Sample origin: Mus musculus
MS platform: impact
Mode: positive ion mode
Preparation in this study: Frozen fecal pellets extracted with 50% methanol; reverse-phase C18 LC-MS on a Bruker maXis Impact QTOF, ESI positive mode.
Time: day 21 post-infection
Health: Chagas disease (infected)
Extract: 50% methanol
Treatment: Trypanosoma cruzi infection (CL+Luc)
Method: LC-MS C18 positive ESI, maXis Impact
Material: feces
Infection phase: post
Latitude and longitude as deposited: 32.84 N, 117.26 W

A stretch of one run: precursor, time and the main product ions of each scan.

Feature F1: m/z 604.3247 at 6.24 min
mz_array = { 604.3256, 601.8234, 467.2680, 449.2566, 431.2772, 414.2716, 413.2668, 357.2817, 215.0536, 214.0508 };
intensity_array = { 84, 4, 4, 6, 5, 9, 39, 11, 14, 100 };

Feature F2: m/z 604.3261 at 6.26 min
mz_array = { 604.3243, 602.3242, 601.8260, 449.2553, 431.2729, 414.2689, 413.2668, 357.2801, 215.0543, 214.0507 };
intensity_array = { 94, 6, 7, 5, 7, 13, 41, 11, 11, 100 };

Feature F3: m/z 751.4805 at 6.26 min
mz_array = { 751.4807, 681.4622, 680.4633, 679.4614, 359.6705, 359.1770, 357.2791, 137.0638, 131.0728 };
intensity_array = { 100, 1, 3, 7, 1, 1, 1, 1, 1 };

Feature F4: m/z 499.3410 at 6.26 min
mz_array = { 499.3402, 497.8037, 497.3108, 496.3103, 461.7957, 461.2901, 433.2776, 368.2240, 367.2177, 333.2416 };
intensity_array = { 100, 25, 71, 3, 7, 18, 5, 5, 5, 5 };

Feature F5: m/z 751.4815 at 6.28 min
mz_array = { 751.4812, 680.4672, 679.4615, 359.1720 };
intensity_array = { 100, 2, 7, 1 };

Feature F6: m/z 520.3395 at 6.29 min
mz_array = { 517.3875, 483.3071, 468.2728, 467.2690, 450.2637, 449.2595, 431.2479, 185.0793, 184.0763, 125.0041 };
intensity_array = { 5, 9, 5, 17, 9, 29, 13, 6, 100, 4 };

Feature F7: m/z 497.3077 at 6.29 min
mz_array = { 497.3088, 495.3048, 461.7935, 461.2946, 449.2625, 385.2283, 367.2166, 353.2023, 349.2034, 335.1893 };
intensity_array = { 100, 42, 13, 26, 15, 23, 45, 10, 10, 17 };

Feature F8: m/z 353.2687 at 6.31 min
mz_array = { 353.2692, 161.1362, 149.1355, 147.1207, 135.1206, 133.1056, 121.1046, 119.0895, 109.1049, 107.0898 };
intensity_array = { 100, 11, 8, 15, 9, 8, 8, 10, 10, 12 };

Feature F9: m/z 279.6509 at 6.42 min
mz_array = { 216.9813, 198.9721, 184.0772, 149.0166, 136.9348, 135.1194, 109.1057, 107.0884, 104.1099, 81.0751 };
intensity_array = { 43, 35, 100, 33, 38, 32, 40, 45, 57, 40 };

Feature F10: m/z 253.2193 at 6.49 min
mz_array = { 253.2188, 225.1880, 225.1359, 217.0784, 197.1045, 170.0805, 107.0895, 105.0727, 95.0895, 93.0755 };
intensity_array = { 100, 7, 8, 9, 8, 7, 9, 9, 13, 11 };

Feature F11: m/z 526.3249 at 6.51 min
mz_array = { 526.3256, 491.3146, 490.8172, 490.3162, 449.2589, 222.1328, 165.0953, 142.0299, 132.1078, 131.0732 };
intensity_array = { 100, 7, 21, 41, 7, 5, 6, 5, 8, 13 };

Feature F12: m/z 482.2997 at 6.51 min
mz_array = { 482.2971, 479.2767, 446.7897, 446.2873, 438.2730, 437.2668, 397.2718, 308.2964, 201.1686, 149.1033 };
intensity_array = { 100, 9, 16, 26, 9, 31, 7, 22, 8, 8 };

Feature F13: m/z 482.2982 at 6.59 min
mz_array = { 482.2982, 480.2899, 479.2789, 453.2964, 446.8018, 446.2892, 333.2436, 308.2970, 165.0946, 131.0745 };
intensity_array = { 100, 6, 8, 9, 6, 9, 8, 19, 7, 7 };

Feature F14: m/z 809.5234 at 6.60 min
mz_array = { 809.5229, 738.5021, 737.5042, 483.3094, 481.3297, 353.2655, 353.1996, 351.2509, 335.1935, 131.0740 };
intensity_array = { 100, 2, 4, 2, 1, 1, 1, 1, 1, 1 };

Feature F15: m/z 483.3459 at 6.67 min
mz_array = { 483.3452, 481.3298, 481.2975, 480.2379, 446.2913, 333.2461, 308.3008, 241.1517, 232.1490, 184.0765 };
intensity_array = { 100, 11, 6, 1, 1, 1, 1, 1, 1, 1 };

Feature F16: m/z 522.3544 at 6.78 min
mz_array = { 522.3567, 519.3058, 504.3414, 339.2994, 185.0806, 184.0772, 131.0727, 125.0055, 104.1108, 86.1010 };
intensity_array = { 19, 4, 4, 3, 7, 100, 4, 5, 23, 4 };

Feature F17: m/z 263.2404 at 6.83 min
mz_array = { 263.2422, 245.2319, 161.1364, 147.1211, 133.1054, 119.0895, 109.1057, 105.0749, 95.0896, 81.0744 };
intensity_array = { 39, 55, 37, 40, 37, 34, 41, 46, 100, 58 };

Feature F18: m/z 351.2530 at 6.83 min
mz_array = { 351.2529, 349.2378, 337.2080, 335.1932, 333.1569, 197.0516, 167.0412, 123.0478, 121.0316, 98.9812 };
intensity_array = { 100, 44, 4, 4, 3, 2, 2, 10, 3, 2 };

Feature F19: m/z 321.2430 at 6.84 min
mz_array = { 319.1947, 262.1059, 261.1035, 243.0958, 135.1219, 121.1046, 107.0899, 95.0899, 93.0741, 81.0749 };
intensity_array = { 58, 54, 100, 76, 49, 46, 48, 46, 54, 59 };

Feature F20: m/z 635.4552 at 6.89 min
mz_array = { 635.4562, 373.2287, 356.2213, 355.2180, 338.2102, 337.2075, 261.1039 };
intensity_array = { 6, 9, 22, 100, 7, 34, 7 };

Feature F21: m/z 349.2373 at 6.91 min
mz_array = { 349.2374, 337.1990, 261.1054, 151.0796, 135.1202, 123.0481, 121.0395, 95.0912, 79.0577 };
intensity_array = { 100, 7, 5, 4, 5, 6, 4, 4, 5 };

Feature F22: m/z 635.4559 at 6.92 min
mz_array = { 635.4559, 373.2283, 356.2205, 355.2173, 338.2113, 337.2067, 261.1035, 243.0931 };
intensity_array = { 7, 9, 21, 100, 7, 37, 5, 3 };

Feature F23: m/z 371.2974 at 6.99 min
mz_array = { 371.2943, 215.1835, 161.1368, 149.1363, 147.1206, 135.1204, 133.1048, 121.1052, 109.1057, 107.0892 };
intensity_array = { 100, 58, 61, 49, 51, 60, 52, 43, 48, 44 };

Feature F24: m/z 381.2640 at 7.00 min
mz_array = { 381.2646, 356.2251, 355.2181, 353.2001, 338.2111, 337.2083, 319.2022, 261.1045, 243.0927, 107.0907 };
intensity_array = { 100, 3, 15, 3, 8, 24, 2, 3, 2, 2 };

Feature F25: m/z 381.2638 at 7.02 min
mz_array = { 381.2636, 356.2220, 355.2179, 338.2135, 337.2077, 319.1987, 261.1038, 243.0958, 161.1346, 133.1053 };
intensity_array = { 100, 3, 10, 5, 15, 4, 3, 2, 2, 2 };

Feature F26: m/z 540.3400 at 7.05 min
mz_array = { 540.3394, 511.3409, 504.8326, 504.3352, 419.2312, 361.1865, 303.1450, 132.1055, 131.0733, 117.0947 };
intensity_array = { 100, 3, 2, 4, 2, 3, 1, 2, 2, 2 };

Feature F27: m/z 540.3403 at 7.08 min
mz_array = { 540.3402, 511.3412, 504.8417, 504.3318, 497.3664, 419.2259, 361.1859, 242.2892, 175.1308, 132.1059 };
intensity_array = { 100, 4, 2, 2, 2, 2, 2, 2, 2, 2 };

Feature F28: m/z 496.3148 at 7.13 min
mz_array = { 496.3150, 494.3442, 467.8179, 451.2756, 389.2131, 155.0125, 135.1194, 124.0440, 116.0722, 95.0898 };
intensity_array = { 100, 4, 4, 3, 3, 12, 3, 7, 4, 5 };

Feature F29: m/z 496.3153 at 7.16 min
mz_array = { 496.3137, 494.3356, 493.3417, 477.2912, 371.2168, 192.0485, 155.0152, 133.1086, 81.0743 };
intensity_array = { 100, 4, 3, 3, 3, 4, 7, 3, 4 };

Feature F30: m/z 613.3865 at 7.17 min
mz_array = { 613.3867, 611.4042, 610.3716, 609.3878, 578.3766, 577.8804, 577.3765, 189.1142, 131.0730, 103.0787 };
intensity_array = { 100, 7, 3, 2, 8, 15, 26, 3, 15, 4 };

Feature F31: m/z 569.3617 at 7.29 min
mz_array = { 569.3601, 567.3457, 540.3571, 533.3510, 419.2289, 361.1858, 242.2893, 175.1372, 163.1031, 117.0962 };
intensity_array = { 100, 1, 2, 3, 2, 2, 2, 1, 1, 2 };

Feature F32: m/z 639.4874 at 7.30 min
mz_array = { 639.4852, 636.4057, 635.9041, 376.2480, 375.2450, 358.2369, 357.2338, 340.2286, 339.2232, 321.2117 };
intensity_array = { 31, 13, 11, 12, 51, 19, 100, 12, 61, 7 };

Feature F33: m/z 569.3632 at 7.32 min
mz_array = { 569.3626, 540.3618, 533.8478, 533.3478, 361.1847, 331.2119, 303.1485, 242.2866, 175.1381, 117.0952 };
intensity_array = { 100, 3, 1, 2, 2, 1, 2, 2, 2, 3 };

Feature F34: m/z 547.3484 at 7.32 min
mz_array = { 547.3483, 545.3541, 518.8521, 511.8349, 487.2890, 433.2410, 375.2015, 184.0789, 175.1358, 103.0446 };
intensity_array = { 100, 4, 2, 2, 4, 3, 2, 4, 3, 2 };

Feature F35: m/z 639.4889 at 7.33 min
mz_array = { 639.4884, 636.4087, 635.9018, 376.2450, 375.2433, 358.2362, 357.2339, 340.2278, 339.2234, 321.2128 };
intensity_array = { 29, 8, 10, 8, 48, 22, 100, 9, 54, 5 };

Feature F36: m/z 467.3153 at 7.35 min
mz_array = { 467.3133, 465.3358, 357.2320, 339.2235, 317.2452, 313.2198, 151.0799, 149.1008 };
intensity_array = { 100, 85, 7, 10, 10, 5, 6, 5 };

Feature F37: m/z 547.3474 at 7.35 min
mz_array = { 547.3475, 545.3475, 523.3319, 487.2825, 433.2460, 375.2036, 345.2441, 184.0745, 117.0958, 103.0435 };
intensity_array = { 100, 3, 3, 3, 2, 3, 2, 4, 3, 3 };

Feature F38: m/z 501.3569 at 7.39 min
mz_array = { 501.3574, 499.3756, 499.3383, 498.3654, 467.8176, 467.3168, 373.2191, 135.1212, 117.0950, 95.0898 };
intensity_array = { 100, 32, 12, 8, 8, 5, 4, 4, 3, 4 };

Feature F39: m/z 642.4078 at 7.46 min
mz_array = { 642.4073, 606.3943, 469.3693, 375.2444, 357.2353, 347.2766, 346.2727, 343.2253, 339.2207, 321.2413 };
intensity_array = { 100, 5, 5, 8, 15, 4, 13, 8, 10, 7 };

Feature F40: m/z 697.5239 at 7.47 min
mz_array = { 697.5222, 695.8995, 695.4261, 694.9179, 694.4176, 612.9090, 612.4186, 396.0956, 380.1315, 117.0939 };
intensity_array = { 100, 4, 6, 8, 6, 2, 6, 2, 3, 3 };

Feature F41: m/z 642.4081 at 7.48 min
mz_array = { 642.4088, 606.3880, 375.2428, 357.2338, 347.2793, 346.2722, 343.2243, 339.2246, 321.2431, 117.0956 };
intensity_array = { 100, 3, 3, 5, 2, 8, 3, 3, 5, 4 };

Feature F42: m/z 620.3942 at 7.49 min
mz_array = { 620.3954, 617.3942, 591.8892, 591.3961, 584.8937, 333.2415, 322.2437, 321.2412, 175.1368, 117.0953 };
intensity_array = { 100, 2, 2, 3, 3, 2, 2, 7, 3, 3 };

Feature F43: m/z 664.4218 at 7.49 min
mz_array = { 664.4211, 662.3896, 661.4616, 635.4205, 628.3939, 609.3399, 346.2749, 319.1376, 175.1356, 117.0959 };
intensity_array = { 100, 3, 4, 5, 2, 2, 4, 2, 3, 3 };

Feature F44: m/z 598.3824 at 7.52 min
mz_array = { 598.3819, 593.3533, 569.8810, 569.3743, 535.3048, 477.2724, 419.2335, 361.1871, 175.1366, 117.0953 };
intensity_array = { 100, 1, 2, 3, 1, 2, 2, 1, 2, 3 };

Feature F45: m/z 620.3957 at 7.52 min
mz_array = { 620.3958, 591.3962, 584.8872, 579.3348, 463.2548, 333.2465, 321.2435, 175.1343, 131.0749, 117.0974 };
intensity_array = { 100, 3, 1, 1, 2, 2, 4, 2, 1, 3 };

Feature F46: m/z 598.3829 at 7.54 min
mz_array = { 598.3828, 569.3816, 562.3707, 535.3076, 477.2664, 419.2256, 361.1849, 233.1772, 175.1375, 117.0958 };
intensity_array = { 100, 2, 1, 1, 2, 1, 2, 2, 2, 3 };

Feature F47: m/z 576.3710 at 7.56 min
mz_array = { 576.3680, 573.3673, 549.3303, 547.3570, 540.8668, 540.3579, 491.2855, 175.1353, 117.0940, 87.0473 };
intensity_array = { 100, 1, 2, 2, 2, 2, 1, 2, 3, 2 };

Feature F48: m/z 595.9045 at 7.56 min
mz_array = { 594.3663, 593.3370, 592.8940, 592.4052, 569.3807, 562.3613, 477.2771, 175.1372, 157.1238, 117.0965 };
intensity_array = { 35, 46, 61, 50, 100, 45, 37, 42, 34, 52 };

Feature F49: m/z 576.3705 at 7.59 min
mz_array = { 576.3690, 574.3611, 573.3495, 547.8668, 547.3633, 540.3584, 491.2838, 433.2484, 175.1366, 117.0957 };
intensity_array = { 100, 2, 2, 2, 3, 2, 1, 2, 1, 2 };

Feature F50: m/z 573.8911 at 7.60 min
mz_array = { 570.8907, 570.3903, 549.3284, 547.8637, 547.3687, 433.2430, 375.1997, 269.2513, 175.1357, 117.0935 };
intensity_array = { 68, 84, 53, 74, 100, 50, 81, 71, 53, 90 };

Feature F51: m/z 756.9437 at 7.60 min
mz_array = { 756.9455, 754.9359, 754.4411, 753.9366, 746.9590, 746.4565, 745.9540, 482.2036, 424.1636, 366.1213 };
intensity_array = { 100, 12, 20, 22, 18, 31, 38, 9, 11, 8 };

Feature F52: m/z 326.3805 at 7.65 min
mz_array = { 326.3822, 186.2251 };
intensity_array = { 100, 15 };

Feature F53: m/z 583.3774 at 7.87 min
mz_array = { 583.3763, 563.3464, 555.3754, 554.8793, 554.3660, 447.2638, 270.3192, 233.1757, 117.0954, 117.0584 };
intensity_array = { 100, 2, 1, 4, 4, 3, 2, 1, 3, 2 };

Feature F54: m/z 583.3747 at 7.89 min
mz_array = { 583.3777, 563.3430, 554.8817, 554.3742, 505.3227, 447.2555, 389.2561, 389.2120, 175.1355, 117.0954 };
intensity_array = { 100, 3, 3, 5, 2, 3, 3, 2, 4, 2 };

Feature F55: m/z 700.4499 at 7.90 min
mz_array = { 700.4493, 697.4113, 389.2547, 313.1978, 233.1764, 186.1268, 175.1382, 131.0733, 117.0962, 87.0480 };
intensity_array = { 100, 2, 2, 2, 2, 2, 5, 2, 5, 2 };

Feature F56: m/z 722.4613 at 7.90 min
mz_array = { 722.4631, 693.4612, 667.3920, 609.3497, 389.2553, 371.2421, 313.2054, 233.1775, 175.1368, 117.0944 };
intensity_array = { 100, 2, 2, 2, 2, 2, 2, 2, 5, 7 };

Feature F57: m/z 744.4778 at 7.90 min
mz_array = { 744.4763, 711.4113, 595.3274, 537.2897, 233.1790, 186.1238, 175.1388, 157.1273, 157.1067, 117.0961 };
intensity_array = { 100, 4, 3, 3, 4, 3, 5, 3, 4, 8 };

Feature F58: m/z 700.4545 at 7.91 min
mz_array = { 700.4518, 681.4042, 671.4515, 449.2369, 233.1793, 175.1371, 157.1071, 131.0742, 117.0953, 87.0497 };
intensity_array = { 100, 3, 2, 2, 2, 5, 2, 2, 6, 2 };

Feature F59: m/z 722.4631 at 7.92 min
mz_array = { 722.4651, 609.3430, 435.2278, 255.1553, 233.1789, 175.1349, 157.1072, 131.0756, 117.0951, 103.0438 };
intensity_array = { 100, 2, 1, 1, 2, 5, 2, 1, 6, 1 };

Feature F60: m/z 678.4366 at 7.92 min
mz_array = { 678.4374, 676.4347, 649.4404, 463.2535, 347.1717, 313.2041, 186.1277, 175.1373, 117.0948, 103.0438 };
intensity_array = { 100, 3, 2, 2, 2, 2, 2, 5, 4, 2 };

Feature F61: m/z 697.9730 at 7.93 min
mz_array = { 694.9676, 694.4603, 671.9587, 671.4468, 623.3655, 565.3179, 233.1774, 175.1376, 157.1265, 117.0954 };
intensity_array = { 52, 91, 44, 35, 37, 39, 41, 81, 44, 100 };

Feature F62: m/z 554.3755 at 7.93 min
mz_array = { 554.3748, 505.3415, 448.3093, 447.2977, 389.2560, 387.2377, 313.1954, 242.2876, 117.0941 };
intensity_array = { 100, 2, 2, 3, 5, 2, 2, 2, 3 };

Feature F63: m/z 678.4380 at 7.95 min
mz_array = { 678.4386, 676.4073, 675.4382, 649.4301, 637.3824, 579.3370, 463.2581, 175.1364, 131.0747, 117.0950 };
intensity_array = { 100, 2, 2, 2, 2, 2, 2, 4, 2, 4 };

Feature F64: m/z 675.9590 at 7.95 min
mz_array = { 672.9513, 672.4456, 637.3812, 405.2142, 389.2518, 233.1782, 175.1382, 133.0880, 117.0960, 103.0441 };
intensity_array = { 58, 92, 48, 43, 46, 70, 100, 56, 73, 61 };

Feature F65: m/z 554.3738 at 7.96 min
mz_array = { 554.3741, 551.3667, 505.3423, 447.2897, 389.2535, 331.2151, 313.1997, 184.0771, 175.1370, 117.0948 };
intensity_array = { 100, 2, 4, 3, 3, 2, 2, 2, 3, 3 };

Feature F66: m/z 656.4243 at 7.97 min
mz_array = { 656.4246, 627.4267, 535.3105, 477.2701, 447.2966, 419.2301, 361.1834, 175.1354, 117.0955, 103.0425 };
intensity_array = { 100, 2, 2, 2, 2, 2, 3, 2, 4, 2 };

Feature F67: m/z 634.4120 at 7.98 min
mz_array = { 634.4102, 607.3690, 605.9125, 605.4043, 233.1769, 175.1387, 117.0953, 108.0900, 103.0430, 87.0493 };
intensity_array = { 100, 2, 3, 3, 3, 3, 5, 2, 2, 2 };

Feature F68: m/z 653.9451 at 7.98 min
mz_array = { 651.3958, 650.9374, 650.4290, 477.2624, 447.2995, 419.2336, 233.1784, 175.1361, 117.0942, 103.0439 };
intensity_array = { 81, 55, 98, 84, 49, 64, 55, 97, 100, 61 };

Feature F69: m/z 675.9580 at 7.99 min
mz_array = { 672.9556, 672.4536, 637.3788, 579.3282, 521.2970, 233.1750, 175.1390, 117.0936, 103.0415, 87.0484 };
intensity_array = { 39, 100, 36, 26, 25, 22, 36, 52, 22, 22 };

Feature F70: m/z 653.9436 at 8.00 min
mz_array = { 651.3987, 650.9394, 650.4373, 627.9149, 593.3535, 419.2234, 361.1888, 233.1795, 175.1367, 117.0939 };
intensity_array = { 58, 61, 100, 37, 27, 38, 32, 30, 57, 52 };

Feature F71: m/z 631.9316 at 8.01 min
mz_array = { 628.9263, 628.4257, 608.3728, 605.9094, 605.4169, 433.2468, 233.1778, 175.1349, 117.0947, 115.0796 };
intensity_array = { 86, 100, 35, 37, 58, 46, 43, 73, 61, 43 };

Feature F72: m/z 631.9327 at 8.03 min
mz_array = { 629.3752, 629.0427, 628.9309, 628.4250, 605.9119, 605.4055, 549.3286, 491.2929, 175.1375, 117.0960 };
intensity_array = { 29, 31, 61, 100, 24, 43, 24, 33, 29, 40 };

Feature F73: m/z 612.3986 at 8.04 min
mz_array = { 612.3979, 583.9011, 583.3991, 576.3803, 552.0364, 389.2233, 175.1370, 131.0741, 117.0938, 99.0835 };
intensity_array = { 100, 3, 7, 3, 2, 2, 2, 2, 7, 2 };

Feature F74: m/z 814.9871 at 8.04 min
mz_array = { 814.9879, 812.4785, 811.5358, 805.5048, 804.9998, 804.4967, 803.9968, 482.2014, 424.1627, 366.1242 };
intensity_array = { 100, 10, 13, 15, 27, 60, 59, 13, 15, 11 };

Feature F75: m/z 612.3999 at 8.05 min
mz_array = { 612.3978, 583.8969, 583.3942, 563.3437, 447.2565, 233.1749, 175.1365, 131.0741, 117.0952, 89.0635 };
intensity_array = { 100, 4, 4, 2, 3, 1, 2, 2, 3, 1 };

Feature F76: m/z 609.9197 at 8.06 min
mz_array = { 607.0522, 606.7185, 606.4109, 583.8988, 583.4012, 447.2625, 389.2130, 233.1731, 175.1391, 117.0950 };
intensity_array = { 66, 88, 88, 90, 99, 81, 85, 56, 72, 100 };

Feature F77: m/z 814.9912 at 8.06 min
mz_array = { 814.9894, 811.9814, 811.5373, 811.0370, 805.4980, 804.9984, 804.4963, 803.9980, 728.4985, 424.1627 };
intensity_array = { 100, 13, 18, 14, 13, 28, 43, 57, 14, 14 };

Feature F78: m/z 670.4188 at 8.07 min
mz_array = { 670.4240, 668.4192, 667.9130, 667.4910, 667.4158, 635.4105, 634.9114, 634.4059, 131.0748, 117.0934 };
intensity_array = { 100, 9, 17, 12, 25, 10, 16, 15, 23, 10 };

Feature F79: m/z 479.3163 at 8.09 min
mz_array = { 479.3195, 477.3033, 197.0870, 165.0951, 149.0996, 141.0973, 135.1205, 133.1073, 123.1199, 95.0919 };
intensity_array = { 100, 27, 17, 35, 7, 8, 8, 7, 15, 8 };

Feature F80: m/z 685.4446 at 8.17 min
mz_array = { 685.4454, 593.3573, 535.3110, 477.2716, 233.1762, 186.1280, 175.1354, 131.0750, 117.0951, 103.0443 };
intensity_array = { 100, 3, 3, 2, 2, 2, 4, 2, 6, 3 };

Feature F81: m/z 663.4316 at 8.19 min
mz_array = { 663.4311, 661.4610, 634.4323, 491.2849, 433.2395, 389.2511, 375.2013, 175.1376, 117.0946, 103.0429 };
intensity_array = { 100, 3, 3, 2, 2, 3, 2, 3, 6, 2 };

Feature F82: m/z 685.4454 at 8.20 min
mz_array = { 685.4437, 535.3080, 477.2692, 419.2286, 374.1046, 361.1812, 175.1352, 157.1086, 131.0736, 117.0954 };
intensity_array = { 100, 3, 3, 3, 2, 3, 3, 3, 2, 8 };

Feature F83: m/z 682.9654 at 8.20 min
mz_array = { 680.4306, 679.9597, 679.4597, 678.9607, 656.9484, 593.3546, 233.1770, 175.1362, 117.0947, 87.0473 };
intensity_array = { 15, 32, 100, 13, 14, 14, 23, 23, 30, 13 };

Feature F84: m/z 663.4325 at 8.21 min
mz_array = { 663.4318, 661.4625, 660.7625, 660.4302, 660.0952, 634.9337, 607.3674, 447.2897, 175.1362, 117.0952 };
intensity_array = { 100, 4, 3, 5, 5, 3, 4, 3, 6, 6 };

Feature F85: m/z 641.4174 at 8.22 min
mz_array = { 641.4190, 612.9206, 612.4138, 581.3859, 447.2604, 389.2543, 389.2150, 175.1363, 117.0946, 117.0594 };
intensity_array = { 100, 2, 4, 3, 3, 3, 3, 5, 3, 3 };

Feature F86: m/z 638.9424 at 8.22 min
mz_array = { 637.3961, 635.9234, 635.7362, 635.4297, 612.4177, 505.2995, 389.2557, 313.2018, 175.1376, 117.0949 };
intensity_array = { 38, 50, 51, 90, 82, 44, 52, 43, 71, 100 };

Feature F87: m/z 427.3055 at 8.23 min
mz_array = { 427.3060, 273.1909, 191.1128, 177.0930, 166.0959, 165.0948, 149.0975, 137.0988, 120.0870 };
intensity_array = { 100, 5, 6, 5, 12, 44, 11, 8, 18 };

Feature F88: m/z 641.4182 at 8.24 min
mz_array = { 641.4203, 612.9176, 612.4172, 505.3021, 447.2601, 389.2526, 389.2162, 175.1377, 157.1063, 117.0943 };
intensity_array = { 100, 4, 5, 3, 3, 2, 3, 4, 2, 3 };

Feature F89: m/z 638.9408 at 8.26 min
mz_array = { 636.0657, 635.9344, 635.7360, 635.4326, 612.9206, 612.4221, 581.3875, 581.2419, 175.1384, 117.0953 };
intensity_array = { 29, 28, 35, 100, 24, 41, 25, 23, 23, 35 };

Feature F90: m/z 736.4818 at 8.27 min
mz_array = { 736.4798, 695.4147, 447.2930, 405.2106, 389.2539, 186.1272, 175.1374, 157.1075, 117.0946, 103.0437 };
intensity_array = { 100, 3, 2, 3, 3, 2, 5, 3, 8, 3 };

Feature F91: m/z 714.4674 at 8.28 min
mz_array = { 714.4663, 709.4313, 593.3538, 477.2686, 419.2254, 331.2087, 186.1292, 175.1358, 157.1062, 117.0951 };
intensity_array = { 100, 2, 3, 2, 2, 2, 2, 4, 2, 5 };

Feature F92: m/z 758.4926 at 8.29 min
mz_array = { 758.4922, 739.4395, 681.4042, 447.2921, 389.2522, 233.1755, 186.1269, 175.1371, 117.0953, 103.0435 };
intensity_array = { 100, 3, 2, 3, 4, 3, 3, 6, 8, 2 };

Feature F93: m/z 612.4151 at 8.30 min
mz_array = { 612.4154, 563.3799, 505.3390, 447.2936, 389.2505, 371.2420, 313.2025, 175.1365, 157.1069, 117.0956 };
intensity_array = { 100, 2, 3, 4, 5, 2, 2, 2, 2, 4 };

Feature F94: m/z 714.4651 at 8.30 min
mz_array = { 714.4657, 709.4326, 593.3504, 447.2971, 389.2529, 186.1282, 175.1357, 117.0944, 103.0435, 99.0846 };
intensity_array = { 100, 2, 2, 2, 2, 3, 5, 5, 3, 2 };

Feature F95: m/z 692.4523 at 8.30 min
mz_array = { 692.4524, 665.4044, 607.3672, 549.3252, 491.2864, 433.2435, 389.2522, 186.1272, 175.1361, 117.0942 };
intensity_array = { 100, 2, 3, 2, 3, 2, 2, 3, 4, 6 };

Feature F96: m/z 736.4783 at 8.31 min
mz_array = { 736.4784, 447.2930, 389.2493, 233.1809, 186.1258, 175.1370, 157.1250, 117.0948, 115.0797, 99.0836 };
intensity_array = { 100, 3, 4, 3, 3, 7, 3, 10, 4, 3 };

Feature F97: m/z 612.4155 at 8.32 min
mz_array = { 612.4157, 563.3757, 505.3375, 447.2963, 390.2537, 389.2526, 331.2126, 313.2049, 175.1371, 117.0948 };
intensity_array = { 100, 3, 3, 4, 2, 6, 2, 3, 3, 5 };

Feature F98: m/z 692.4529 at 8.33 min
mz_array = { 692.4532, 665.4076, 635.0853, 607.3672, 549.3273, 447.2953, 389.2498, 233.1769, 175.1363, 117.0945 };
intensity_array = { 100, 3, 3, 3, 3, 3, 3, 3, 5, 6 };

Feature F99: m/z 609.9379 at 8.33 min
mz_array = { 606.7224, 606.3840, 563.3745, 505.3377, 447.2935, 389.2508, 369.3539, 331.2121, 175.1367, 117.0950 };
intensity_array = { 58, 81, 52, 70, 98, 100, 65, 46, 63, 87 };

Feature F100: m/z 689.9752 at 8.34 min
mz_array = { 687.4567, 686.9622, 686.4658, 607.3698, 549.3288, 389.2550, 175.1356, 157.1080, 117.0954, 103.0421 };
intensity_array = { 22, 49, 100, 23, 28, 23, 50, 20, 54, 20 };

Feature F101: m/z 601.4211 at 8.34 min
mz_array = { 599.6943, 599.3840, 597.3497, 505.3336, 447.2927, 389.2530, 331.2107, 313.2021, 175.1359, 117.0952 };
intensity_array = { 47, 47, 41, 55, 99, 72, 47, 51, 43, 100 };

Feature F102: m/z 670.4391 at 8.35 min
mz_array = { 670.4391, 641.9433, 641.4379, 505.3117, 389.2513, 389.2212, 233.1786, 175.1368, 117.0956, 117.0583 };
intensity_array = { 100, 4, 4, 2, 3, 2, 2, 4, 5, 2 };

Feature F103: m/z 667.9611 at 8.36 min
mz_array = { 665.7670, 665.4312, 665.0980, 664.7667, 664.4508, 641.4363, 389.2513, 389.2203, 175.1365, 117.0950 };
intensity_array = { 38, 73, 90, 100, 46, 36, 25, 26, 43, 45 };

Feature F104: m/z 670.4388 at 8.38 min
mz_array = { 670.4401, 641.9393, 641.4325, 621.3806, 610.4102, 447.2590, 389.2534, 175.1346, 157.1260, 117.0946 };
intensity_array = { 100, 3, 3, 3, 3, 3, 4, 2, 2, 5 };

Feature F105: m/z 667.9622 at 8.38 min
mz_array = { 665.7682, 665.4321, 665.0986, 664.9516, 664.7654, 664.4493, 610.0692, 389.2540, 175.1363, 117.0950 };
intensity_array = { 24, 78, 100, 38, 84, 66, 18, 16, 25, 29 };

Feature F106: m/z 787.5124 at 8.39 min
mz_array = { 787.5120, 739.4434, 505.3326, 447.2929, 389.2514, 233.1782, 186.1279, 175.1367, 117.0949, 99.0844 };
intensity_array = { 100, 3, 3, 4, 4, 3, 4, 6, 9, 3 };

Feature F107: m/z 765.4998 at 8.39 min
mz_array = { 765.4991, 753.4602, 695.4148, 463.2508, 447.2939, 389.2541, 233.1793, 175.1373, 157.1074, 117.0952 };
intensity_array = { 100, 3, 2, 2, 3, 3, 3, 5, 3, 6 };

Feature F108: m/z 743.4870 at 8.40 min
mz_array = { 743.4871, 651.3948, 535.3115, 505.3344, 447.2937, 389.2513, 233.1770, 175.1364, 157.1253, 117.0949 };
intensity_array = { 100, 3, 3, 3, 3, 4, 3, 6, 3, 6 };

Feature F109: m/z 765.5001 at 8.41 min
mz_array = { 765.4997, 753.4708, 447.2965, 389.2521, 233.1771, 186.1278, 175.1366, 157.1081, 117.0952, 99.0850 };
intensity_array = { 100, 3, 3, 3, 3, 3, 6, 3, 8, 3 };

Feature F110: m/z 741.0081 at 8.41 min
mz_array = { 737.4825, 651.3920, 593.3494, 447.2936, 389.2554, 233.1774, 175.1378, 157.1069, 117.0951, 99.0843 };
intensity_array = { 48, 35, 35, 44, 44, 58, 76, 33, 100, 31 };

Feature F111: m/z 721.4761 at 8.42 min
mz_array = { 721.4737, 718.4612, 665.4121, 607.3676, 491.2836, 433.2407, 389.2525, 186.1282, 175.1358, 117.0952 };
intensity_array = { 100, 3, 3, 3, 3, 3, 3, 3, 5, 4 };

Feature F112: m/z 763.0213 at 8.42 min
mz_array = { 760.0118, 759.5140, 759.0139, 447.2898, 389.2525, 233.1780, 186.1273, 175.1351, 117.0963, 99.0849 };
intensity_array = { 34, 100, 19, 18, 20, 20, 23, 41, 45, 23 };

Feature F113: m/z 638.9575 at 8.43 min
mz_array = { 636.4171, 636.0811, 635.7488, 635.4130, 563.3774, 505.3358, 447.2980, 389.2527, 175.1368, 117.0948 };
intensity_array = { 28, 53, 100, 62, 23, 22, 30, 39, 25, 34 };

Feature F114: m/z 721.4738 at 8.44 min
mz_array = { 721.4732, 718.4615, 718.1268, 607.3685, 447.2944, 389.2557, 233.1786, 175.1365, 157.1082, 117.0948 };
intensity_array = { 100, 2, 2, 2, 5, 3, 3, 4, 2, 7 };

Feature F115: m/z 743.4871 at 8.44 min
mz_array = { 743.4869, 709.4316, 651.3921, 447.2946, 389.2560, 313.2012, 186.1275, 175.1367, 157.1069, 117.0955 };
intensity_array = { 100, 3, 3, 4, 4, 3, 3, 6, 3, 11 };

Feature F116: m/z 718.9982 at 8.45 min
mz_array = { 715.4810, 665.4086, 607.3654, 491.2911, 447.2950, 389.2535, 313.2021, 175.1362, 157.1075, 117.0952 };
intensity_array = { 49, 38, 41, 47, 56, 54, 42, 78, 45, 100 };

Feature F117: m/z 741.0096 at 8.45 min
mz_array = { 738.5095, 737.9985, 737.5010, 736.9989, 467.3158, 447.2966, 389.2530, 175.1369, 117.0948, 99.0845 };
intensity_array = { 22, 43, 100, 27, 19, 26, 19, 32, 55, 22 };

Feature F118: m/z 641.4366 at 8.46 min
mz_array = { 641.4363, 621.4181, 563.3758, 505.3362, 447.2944, 389.2533, 331.2121, 313.2005, 175.1367, 117.0949 };
intensity_array = { 100, 3, 4, 6, 7, 5, 2, 3, 3, 5 };
